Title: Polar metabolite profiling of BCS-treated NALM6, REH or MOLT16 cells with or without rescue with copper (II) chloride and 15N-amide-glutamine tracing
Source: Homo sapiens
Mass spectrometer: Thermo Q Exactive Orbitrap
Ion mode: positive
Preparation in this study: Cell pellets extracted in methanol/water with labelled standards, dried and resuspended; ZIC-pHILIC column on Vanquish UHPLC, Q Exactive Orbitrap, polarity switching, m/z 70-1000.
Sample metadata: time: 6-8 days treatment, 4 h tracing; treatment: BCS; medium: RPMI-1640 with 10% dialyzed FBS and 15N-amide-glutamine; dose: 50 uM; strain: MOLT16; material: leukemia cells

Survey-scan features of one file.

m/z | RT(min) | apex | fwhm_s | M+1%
192.051 | 6.33 | 8.3e5 | 33 | -
158.068 | 6.33 | 6.9e5 | 23 | -
155.069 | 6.33 | 6.8e5 | 25 | -
283.091 | 6.33 | 2.9e5 | 17 | -
140.045 | 6.33 | 2.3e5 | 22 | -
331.113 | 6.33 | 2.1e5 | 120 | -
320.077 | 6.33 | 1.9e5 | 39 | -
107.066 | 6.33 | 8.6e4 | 12 | -
100.063 | 6.35 | 4.2e5 | 9 | -
72.044 | 6.35 | 3.6e5 | 45 | -
85.040 | 6.35 | 2.9e5 | 52 | -
139.074 | 6.35 | 2.1e5 | 41 | -
111.067 | 6.35 | 1.5e5 | 26 | -
241.082 | 6.35 | 1.0e5 | 31 | -
97.064 | 6.35 | 9.8e4 | 10 | -
119.082 | 6.38 | 8.9e5 | 45 | -
76.039 | 6.38 | 1.3e5 | 39 | -
430.000 | 6.38 | 8.4e4 | 6 | -
138.076 | 6.40 | 3.8e5 | 38 | -
120.061 | 6.40 | 1.1e5 | 28 | -
167.034 | 6.40 | 1.1e5 | 70 | -
134.118 | 6.40 | 1.0e5 | 23 | -
310.110 | 6.40 | 8.5e4 | 32 | -
433.330 | 6.45 | 1.8e5 | 328 | -
320.068 | 6.45 | 1.2e5 | 32 | -
459.975 | 6.48 | 1.9e5 | 74 | -
124.092 | 6.48 | 1.5e5 | 23 | -
199.145 | 6.48 | 1.1e5 | 144 | -
255.097 | 6.48 | 1.1e5 | 87 | -
228.232 | 6.48 | 9.2e4 | 53 | -
817.930 | 6.50 | 2.5e5 | 149 | -
90.548 | 6.50 | 1.3e5 | 57 | -
262.091 | 6.52 | 5.9e5 | 71 | -
212.056 | 6.52 | 4.1e5 | 28 | -
156.077 | 6.57 | 1.5e5 | 13 | -
435.938 | 6.57 | 1.4e5 | 35 | -
197.045 | 6.57 | 1.1e5 | 25 | -
123.075 | 6.57 | 1.0e5 | 15 | -
349.123 | 6.57 | 9.6e4 | 50 | -
373.279 | 6.57 | 9.2e4 | 15 | -
258.060 | 6.60 | 1.4e5 | 53 | -
178.050 | 6.60 | 1.3e5 | 37 | -
436.931 | 6.60 | 1.1e5 | 48 | -
818.928 | 6.60 | 9.5e4 | 12 | -
232.094 | 6.62 | 6.7e5 | 53 | -
177.087 | 6.62 | 2.8e5 | 20 | -
197.056 | 6.62 | 2.5e5 | 39 | -
279.091 | 6.62 | 1.2e5 | 50 | -
100.039 | 6.62 | 1.2e5 | 47 | -
127.062 | 6.62 | 9.7e4 | 16 | -
178.098 | 6.62 | 9.4e4 | 13 | -
434.934 | 6.65 | 7.9e5 | 57 | -
816.929 | 6.65 | 7.8e5 | 170 | -
233.085 | 6.65 | 2.5e5 | 28 | -
365.089 | 6.65 | 1.2e5 | 18 | -
561.073 | 6.67 | 1.8e5 | 40 | -
164.067 | 6.67 | 1.0e5 | 60 | -
304.050 | 6.67 | 8.5e4 | 22 | -
128.107 | 6.67 | 8.5e4 | 61 | -
276.195 | 6.67 | 8.2e4 | 15 | -
146.045 | 6.69 | 5.7e5 | 21 | -
217.046 | 6.69 | 5.7e5 | 9 | -
205.082 | 6.69 | 9.8e4 | 32 | -
209.077 | 6.69 | 9.3e4 | 23 | -
522.082 | 6.69 | 9.3e4 | 22 | -
152.057 | 6.72 | 3.4e5 | 19 | -
380.090 | 6.72 | 3.4e5 | 35 | 25
630.046 | 6.72 | 1.2e5 | 38 | -
172.142 | 6.72 | 9.0e4 | 44 | -
460.042 | 6.74 | 3.0e5 | 21 | -
852.883 | 6.74 | 1.5e5 | 37 | -
234.077 | 6.74 | 1.3e5 | 40 | -
252.047 | 6.74 | 9.1e4 | 24 | -
493.120 | 6.77 | 6.0e5 | 42 | 23
836.909 | 6.77 | 5.5e5 | 34 | 36
437.079 | 6.77 | 2.1e5 | 21 | -
384.085 | 6.77 | 1.2e5 | 41 | -
178.123 | 6.79 | 2.2e5 | 25 | -
102.058 | 6.79 | 1.4e5 | 12 | -
128.144 | 6.79 | 1.4e5 | 41 | -
302.242 | 6.79 | 1.1e5 | 24 | -
203.139 | 6.79 | 9.1e4 | 13 | -
167.155 | 6.79 | 9.0e4 | 28 | -
341.046 | 6.82 | 1.0e5 | 16 | -
345.085 | 6.84 | 1.0e5 | 31 | -
327.007 | 6.84 | 9.5e4 | 56 | -
496.939 | 6.84 | 9.5e4 | 22 | -
217.046 | 6.87 | 9.7e5 | 10 | -
234.072 | 6.87 | 7.3e5 | 12 | -
273.082 | 6.87 | 4.9e5 | 12 | -
202.119 | 6.87 | 4.7e5 | 38 | -
428.083 | 6.87 | 3.2e5 | 12 | -
410.072 | 6.87 | 2.9e5 | 12 | -
216.062 | 6.87 | 2.4e5 | 10 | -
256.056 | 6.87 | 2.1e5 | 7 | -
221.104 | 6.87 | 1.3e5 | 13 | -
180.077 | 6.87 | 1.2e5 | 15 | -
200.056 | 6.87 | 1.1e5 | 26 | -
177.077 | 6.87 | 1.1e5 | 19 | -
171.088 | 6.87 | 1.1e5 | 12 | -
225.098 | 6.87 | 1.1e5 | 10 | -
134.081 | 6.87 | 1.0e5 | 15 | -
287.123 | 6.87 | 1.0e5 | 13 | -
197.093 | 6.87 | 9.4e4 | 13 | -
246.108 | 6.87 | 8.8e4 | 13 | -
169.072 | 6.87 | 8.5e4 | 12 | -
286.139 | 6.87 | 8.4e4 | 7 | -
146.093 | 6.87 | 8.4e4 | 18 | -
234.134 | 6.89 | 1.0e5 | 26 | -
300.068 | 6.92 | 2.7e5 | 19 | -
251.185 | 6.92 | 9.1e4 | 47 | -
102.128 | 6.94 | 1.9e5 | 25 | -
232.043 | 6.94 | 9.9e4 | 28 | -
130.098 | 6.99 | 4.6e5 | 12 | -
167.129 | 6.99 | 3.7e5 | 6 | -
182.045 | 6.99 | 1.5e5 | 38 | -
90.092 | 6.99 | 1.5e5 | 15 | -
124.082 | 6.99 | 1.4e5 | 13 | -
154.991 | 6.99 | 1.4e5 | 44 | -
124.092 | 6.99 | 1.3e5 | 12 | -
127.098 | 6.99 | 1.1e5 | 13 | -
722.507 | 6.99 | 9.0e4 | 28 | -
184.108 | 7.01 | 6.8e5 | 72 | -
397.144 | 7.01 | 3.6e5 | 18 | -
231.110 | 7.01 | 3.0e5 | 25 | -
461.358 | 7.01 | 2.3e5 | 81 | -
100.063 | 7.04 | 2.1e5 | 16 | -
120.061 | 7.04 | 1.5e5 | 12 | -
123.079 | 7.04 | 1.4e5 | 10 | -
438.123 | 7.04 | 1.3e5 | 50 | -
132.095 | 7.04 | 1.1e5 | 21 | -
444.379 | 7.06 | 1.9e5 | 47 | -
194.118 | 7.06 | 1.0e5 | 47 | -
456.917 | 7.06 | 9.9e4 | 26 | -
197.001 | 7.09 | 9.5e5 | 29 | -
224.039 | 7.09 | 3.1e5 | 16 | -
85.028 | 7.09 | 1.9e5 | 69 | -
804.940 | 7.09 | 1.8e5 | 19 | -
223.101 | 7.09 | 1.8e5 | 34 | -
320.077 | 7.09 | 1.5e5 | 21 | -
413.140 | 7.09 | 1.3e5 | 13 | -
102.092 | 7.09 | 1.0e5 | 51 | -
158.165 | 7.09 | 1.0e5 | 12 | -
457.303 | 7.09 | 9.9e4 | 41 | -
77.091 | 7.11 | 5.6e5 | 26 | -
103.039 | 7.11 | 4.5e5 | 29 | -
181.029 | 7.11 | 4.4e5 | 31 | -
440.942 | 7.11 | 3.4e5 | 31 | -
224.103 | 7.11 | 2.3e5 | 32 | -
408.970 | 7.11 | 2.1e5 | 16 | -
222.055 | 7.11 | 8.6e4 | 15 | -
72.081 | 7.14 | 4.1e5 | 26 | -
244.080 | 7.14 | 2.3e5 | 29 | -
220.095 | 7.14 | 1.9e5 | 13 | -
183.062 | 7.14 | 1.9e5 | 25 | -
247.109 | 7.14 | 1.3e5 | 12 | -
146.062 | 7.14 | 8.9e4 | 10 | -
367.133 | 7.14 | 8.7e4 | 10 | -
436.141 | 7.16 | 2.4e5 | 13 | -
206.078 | 7.16 | 2.2e5 | 32 | -
140.002 | 7.16 | 1.9e5 | 28 | -
121.063 | 7.16 | 1.1e5 | 10 | -
161.165 | 7.16 | 1.1e5 | 22 | -
155.974 | 7.18 | 2.4e5 | 31 | -
124.024 | 7.18 | 2.0e5 | 31 | -
166.098 | 7.21 | 8.5e5 | 34 | -
161.092 | 7.21 | 7.4e5 | 7 | -
73.076 | 7.21 | 6.7e5 | 7 | -
169.109 | 7.21 | 5.5e5 | 7 | -
102.066 | 7.21 | 5.1e5 | 7 | -
170.093 | 7.21 | 5.1e5 | 7 | -
145.097 | 7.21 | 4.2e5 | 6 | -
86.097 | 7.21 | 3.5e5 | 7 | -
165.087 | 7.21 | 3.3e5 | 9 | -
200.104 | 7.21 | 2.9e5 | 6 | -
242.113 | 7.21 | 2.2e5 | 10 | -
178.098 | 7.21 | 2.1e5 | 12 | -
194.093 | 7.21 | 2.1e5 | 18 | -
116.066 | 7.21 | 1.9e5 | 9 | -
196.109 | 7.21 | 1.8e5 | 32 | -
230.113 | 7.21 | 1.7e5 | 34 | -
260.124 | 7.21 | 1.2e5 | 26 | -
295.053 | 7.23 | 3.2e5 | 15 | -
323.087 | 7.23 | 1.5e5 | 7 | -
163.112 | 7.23 | 1.4e5 | 151 | -
205.119 | 7.23 | 1.3e5 | 9 | -
180.077 | 7.23 | 1.2e5 | 10 | -
181.098 | 7.23 | 1.0e5 | 47 | -
289.102 | 7.26 | 9.2e5 | 12 | -
100.112 | 7.26 | 9.0e5 | 105 | -
271.092 | 7.26 | 8.6e5 | 12 | -
227.066 | 7.26 | 7.9e5 | 12 | -
347.107 | 7.26 | 7.7e5 | 10 | -
214.032 | 7.26 | 7.1e5 | 12 | -
409.084 | 7.26 | 7.0e5 | 12 | 21
325.063 | 7.26 | 6.9e5 | 12 | -
359.108 | 7.26 | 6.2e5 | 13 | -
328.076 | 7.26 | 5.0e5 | 12 | -
386.118 | 7.26 | 4.7e5 | 12 | -
259.092 | 7.26 | 4.6e5 | 28 | -
361.123 | 7.26 | 4.2e5 | 13 | -
186.040 | 7.26 | 3.9e5 | 13 | -
298.052 | 7.26 | 3.7e5 | 10 | -
340.112 | 7.26 | 3.7e5 | 13 | -
173.202 | 7.26 | 3.6e5 | 41 | -
375.102 | 7.26 | 3.0e5 | 12 | -
243.110 | 7.26 | 2.8e5 | 9 | -
313.066 | 7.26 | 2.7e5 | 10 | -
653.103 | 7.26 | 2.3e5 | 9 | -
307.112 | 7.26 | 2.1e5 | 41 | -
356.108 | 7.26 | 1.9e5 | 9 | -
504.071 | 7.26 | 1.9e5 | 9 | -
447.135 | 7.26 | 1.9e5 | 9 | -
441.161 | 7.26 | 1.9e5 | 10 | -
350.058 | 7.26 | 1.8e5 | 10 | -
398.118 | 7.26 | 1.5e5 | 10 | -
395.128 | 7.26 | 1.4e5 | 10 | -
383.101 | 7.26 | 1.1e5 | 10 | -
525.147 | 7.28 | 8.6e5 | 10 | 25
75.076 | 7.28 | 7.5e5 | 18 | -
195.077 | 7.28 | 7.2e5 | 13 | -
213.087 | 7.28 | 7.0e5 | 19 | -
377.118 | 7.28 | 5.4e5 | 13 | -
454.055 | 7.28 | 4.6e5 | 12 | -
199.072 | 7.28 | 3.9e5 | 12 | -
417.113 | 7.28 | 3.8e5 | 15 | -
183.077 | 7.28 | 3.7e5 | 29 | -
286.103 | 7.28 | 3.6e5 | 15 | -
241.155 | 7.28 | 3.6e5 | 18 | -
243.097 | 7.28 | 3.6e5 | 15 | -
341.097 | 7.28 | 3.2e5 | 13 | -
306.117 | 7.28 | 2.8e5 | 10 | -
329.097 | 7.28 | 2.8e5 | 12 | -
357.092 | 7.28 | 2.6e5 | 12 | -
272.087 | 7.28 | 2.5e5 | 18 | -
121.040 | 7.28 | 2.5e5 | 9 | -
521.098 | 7.28 | 2.4e5 | 10 | -
117.068 | 7.28 | 2.3e5 | 16 | -
296.086 | 7.28 | 2.2e5 | 9 | -
455.091 | 7.28 | 2.2e5 | 12 | -
160.133 | 7.28 | 2.0e5 | 10 | -
369.091 | 7.28 | 2.0e5 | 18 | -
190.084 | 7.28 | 2.0e5 | 7 | -
255.061 | 7.28 | 1.9e5 | 13 | -
181.061 | 7.28 | 1.9e5 | 12 | -
319.112 | 7.28 | 1.8e5 | 15 | -
233.065 | 7.28 | 1.8e5 | 12 | -
268.092 | 7.28 | 1.8e5 | 9 | -
177.066 | 7.28 | 1.6e5 | 20 | -
188.056 | 7.28 | 1.6e5 | 10 | -
313.102 | 7.28 | 1.6e5 | 9 | -
373.086 | 7.28 | 1.4e5 | 7 | -
366.074 | 7.28 | 1.4e5 | 12 | -
168.069 | 7.28 | 1.1e5 | 13 | -
227.103 | 7.28 | 1.1e5 | 12 | -
282.082 | 7.31 | 7.8e5 | 12 | -
149.071 | 7.31 | 7.4e5 | 15 | -
452.075 | 7.31 | 6.1e5 | 12 | 24
371.053 | 7.31 | 6.0e5 | 10 | -
258.060 | 7.31 | 5.3e5 | 13 | -
121.081 | 7.31 | 4.9e5 | 16 | -
317.097 | 7.31 | 3.2e5 | 13 | -
353.118 | 7.31 | 2.8e5 | 10 | -
470.140 | 7.31 | 2.7e5 | 10 | -
515.060 | 7.31 | 2.3e5 | 7 | -
367.004 | 7.31 | 2.3e5 | 15 | -
310.066 | 7.31 | 2.2e5 | 10 | -
125.035 | 7.31 | 2.0e5 | 10 | -
325.102 | 7.31 | 2.0e5 | 9 | -
121.076 | 7.31 | 1.8e5 | 16 | -
308.097 | 7.31 | 1.8e5 | 12 | -
228.098 | 7.31 | 1.6e5 | 13 | -
468.123 | 7.31 | 1.6e5 | 7 | -
301.102 | 7.31 | 1.5e5 | 9 | -
135.056 | 7.31 | 1.4e5 | 43 | -
171.040 | 7.31 | 1.3e5 | 10 | -
457.064 | 7.31 | 1.3e5 | 9 | -
511.131 | 7.31 | 1.3e5 | 7 | -
304.102 | 7.31 | 1.2e5 | 25 | -
415.097 | 7.33 | 8.9e5 | 15 | 20
413.081 | 7.33 | 7.1e5 | 12 | 19
176.038 | 7.33 | 4.9e5 | 12 | -
385.086 | 7.33 | 4.9e5 | 15 | -
274.080 | 7.33 | 4.8e5 | 10 | -
201.051 | 7.33 | 4.2e5 | 12 | -
109.040 | 7.33 | 4.2e5 | 12 | -
158.027 | 7.33 | 3.8e5 | 10 | -
165.066 | 7.33 | 3.1e5 | 25 | -
116.067 | 7.33 | 2.8e5 | 12 | -
146.027 | 7.33 | 2.7e5 | 10 | -
258.072 | 7.33 | 2.5e5 | 12 | -
143.045 | 7.33 | 2.4e5 | 12 | -
264.071 | 7.33 | 2.4e5 | 12 | -
328.113 | 7.33 | 2.1e5 | 15 | -
427.097 | 7.33 | 2.0e5 | 13 | -
241.082 | 7.33 | 2.0e5 | 16 | -
200.056 | 7.33 | 1.9e5 | 12 | -
269.076 | 7.33 | 1.8e5 | 15 | -
140.034 | 7.33 | 1.8e5 | 31 | -
299.085 | 7.33 | 1.7e5 | 26 | -
391.134 | 7.33 | 1.6e5 | 10 | -
404.129 | 7.33 | 1.6e5 | 9 | -
316.112 | 7.33 | 1.4e5 | 16 | -
374.117 | 7.33 | 1.4e5 | 9 | -
187.108 | 7.33 | 1.3e5 | 10 | -
476.036 | 7.33 | 1.1e5 | 9 | -
202.072 | 7.36 | 1.1e6 | 32 | -
155.045 | 7.36 | 6.8e5 | 12 | -
278.099 | 7.36 | 5.8e5 | 13 | -
184.061 | 7.36 | 5.4e5 | 38 | -
272.076 | 7.36 | 5.2e5 | 12 | -
399.102 | 7.36 | 5.0e5 | 18 | -
116.075 | 7.36 | 4.1e5 | 18 | -
116.074 | 7.36 | 3.0e5 | 15 | -
538.006 | 7.36 | 3.0e5 | 10 | -
425.140 | 7.36 | 2.7e5 | 15 | -
431.093 | 7.36 | 2.5e5 | 57 | -
372.139 | 7.36 | 2.4e5 | 18 | -
118.075 | 7.36 | 2.4e5 | 16 | -
137.035 | 7.36 | 2.3e5 | 12 | -
383.053 | 7.36 | 2.0e5 | 15 | -
328.063 | 7.36 | 1.8e5 | 12 | -
373.123 | 7.36 | 1.7e5 | 18 | -
288.070 | 7.36 | 1.6e5 | 13 | -
197.056 | 7.36 | 1.5e5 | 9 | -
335.108 | 7.36 | 1.4e5 | 10 | -
151.050 | 7.36 | 1.3e5 | 12 | -
122.089 | 7.36 | 1.2e5 | 7 | -
175.072 | 7.38 | 4.5e5 | 25 | -
195.062 | 7.38 | 1.9e5 | 53 | -
438.123 | 7.38 | 1.5e5 | 9 | -
146.081 | 7.40 | 4.1e5 | 19 | -
289.055 | 7.40 | 2.4e5 | 18 | -
254.095 | 7.40 | 1.5e5 | 9 | -
102.092 | 7.40 | 1.2e5 | 10 | -
320.077 | 7.43 | 2.4e5 | 10 | -
248.095 | 7.43 | 2.4e5 | 18 | -
101.035 | 7.43 | 1.1e5 | 9 | -
150.128 | 7.43 | 1.0e5 | 7 | -
384.152 | 7.45 | 5.9e5 | 16 | -
291.082 | 7.45 | 2.9e5 | 34 | -
124.082 | 7.45 | 2.3e5 | 12 | -
255.043 | 7.45 | 1.9e5 | 47 | -
199.145 | 7.45 | 1.6e5 | 29 | -
365.117 | 7.45 | 1.6e5 | 10 | -
345.128 | 7.45 | 1.4e5 | 38 | -
786.159 | 7.45 | 1.3e5 | 6 | -
246.060 | 7.48 | 7.5e5 | 18 | -
279.058 | 7.48 | 4.1e5 | 22 | -
211.072 | 7.48 | 4.0e5 | 18 | -
290.086 | 7.48 | 3.0e5 | 29 | -
228.050 | 7.48 | 2.9e5 | 22 | -
232.101 | 7.48 | 1.5e5 | 10 | -
156.074 | 7.50 | 6.2e5 | 15 | -
319.064 | 7.50 | 3.8e5 | 35 | -
344.057 | 7.50 | 3.5e5 | 50 | -
113.035 | 7.50 | 2.2e5 | 18 | -
191.106 | 7.53 | 6.4e5 | 12 | -
228.062 | 7.53 | 4.2e5 | 15 | -
390.119 | 7.53 | 3.8e5 | 28 | -
381.044 | 7.53 | 3.4e5 | 10 | -
183.029 | 7.53 | 2.4e5 | 20 | -
333.128 | 7.53 | 2.4e5 | 50 | -
286.060 | 7.53 | 2.3e5 | 18 | -
141.018 | 7.53 | 2.3e5 | 25 | -
379.106 | 7.53 | 2.1e5 | 26 | -
303.117 | 7.53 | 1.8e5 | 40 | -
149.045 | 7.53 | 1.8e5 | 19 | -
389.031 | 7.53 | 1.5e5 | 13 | -
337.030 | 7.53 | 1.3e5 | 26 | -
257.089 | 7.53 | 1.1e5 | 13 | -
161.092 | 7.55 | 1.1e6 | 6 | -
169.109 | 7.55 | 9.7e5 | 7 | -
126.066 | 7.55 | 9.2e5 | 9 | -
170.093 | 7.55 | 8.3e5 | 7 | -
131.082 | 7.55 | 8.0e5 | 7 | -
73.076 | 7.55 | 7.8e5 | 6 | -
309.064 | 7.55 | 7.7e5 | 6 | -
152.082 | 7.55 | 7.5e5 | 9 | -
308.133 | 7.55 | 7.3e5 | 26 | -
102.066 | 7.55 | 7.1e5 | 7 | -
193.109 | 7.55 | 6.9e5 | 7 | -
123.067 | 7.55 | 6.8e5 | 7 | -
127.087 | 7.55 | 6.3e5 | 7 | -
119.049 | 7.55 | 6.2e5 | 13 | -
117.066 | 7.55 | 5.8e5 | 13 | -
150.103 | 7.55 | 5.8e5 | 7 | -
206.103 | 7.55 | 5.6e5 | 19 | -
141.077 | 7.55 | 5.6e5 | 9 | -
321.128 | 7.55 | 5.3e5 | 18 | -
289.072 | 7.55 | 5.2e5 | 25 | -
175.098 | 7.55 | 5.1e5 | 6 | -
147.044 | 7.55 | 5.0e5 | 16 | -
208.119 | 7.55 | 4.8e5 | 12 | -
168.113 | 7.55 | 4.8e5 | 7 | -
169.061 | 7.55 | 4.4e5 | 29 | -
164.082 | 7.55 | 4.4e5 | 7 | -
220.119 | 7.55 | 4.3e5 | 9 | -
209.104 | 7.55 | 4.3e5 | 9 | -
194.104 | 7.55 | 4.1e5 | 15 | -
